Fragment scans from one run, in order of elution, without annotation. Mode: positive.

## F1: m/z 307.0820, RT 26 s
62.982=127
80.948=256
132.003=122
135.003=999
140.068=351
141.071=249
164.919=262
180.894=161
191.040=918
191.076=252

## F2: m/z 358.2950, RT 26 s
62.982=205
80.948=703
135.003=999
164.920=437
174.014=454
189.073=336
192.024=287
239.100=173
298.962=73
299.959=65

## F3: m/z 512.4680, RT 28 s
62.982=51
80.948=56
164.920=172
174.014=113
176.066=999
177.069=40
181.010=53
234.023=42
248.086=55
338.119=232

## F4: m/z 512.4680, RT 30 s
80.948=33
164.920=135
176.065=999
184.979=73
234.023=64
248.087=123
338.118=301
396.077=57

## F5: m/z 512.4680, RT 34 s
56.965=73
62.982=238
80.948=111
164.920=674
176.065=999
218.076=671
272.079=78
338.117=484
340.197=67
408.251=68

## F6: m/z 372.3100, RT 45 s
80.948=39
210.050=999
282.072=145

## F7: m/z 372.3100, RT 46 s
80.948=51
94.065=58
120.044=46
121.048=49
136.075=57
137.079=57
210.050=999
222.049=49
282.071=136
369.173=45

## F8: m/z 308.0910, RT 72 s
54.898=206
69.034=290
70.031=999
135.068=520
141.957=301
246.893=219
247.880=209
258.951=205
261.972=955
290.951=355

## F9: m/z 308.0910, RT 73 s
70.028=456
70.032=704
94.042=261
96.956=262
107.050=249
119.933=288
135.068=457
248.939=248
261.971=999
290.950=295

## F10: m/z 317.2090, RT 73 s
63.890=174
70.066=227
230.914=187
244.884=266
249.061=324
281.860=978
284.871=217
293.859=999

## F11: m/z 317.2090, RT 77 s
59.984=150
72.081=209
110.071=265
120.081=194
154.942=168
249.062=220
266.874=258
281.860=916
283.874=271
293.860=999

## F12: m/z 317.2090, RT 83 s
55.935=116
56.080=124
72.938=109
83.110=112
84.960=166
98.976=171
244.884=113
266.873=138
281.861=625
293.860=999

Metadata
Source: Papio
Acquired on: Q Exactive
Preparation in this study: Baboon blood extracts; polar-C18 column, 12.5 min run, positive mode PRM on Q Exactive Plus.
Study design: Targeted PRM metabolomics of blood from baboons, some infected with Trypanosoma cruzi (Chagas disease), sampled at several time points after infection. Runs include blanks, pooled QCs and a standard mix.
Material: blood
Method: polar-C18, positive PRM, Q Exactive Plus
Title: Massive UTEP BB Pos PRM 04192019
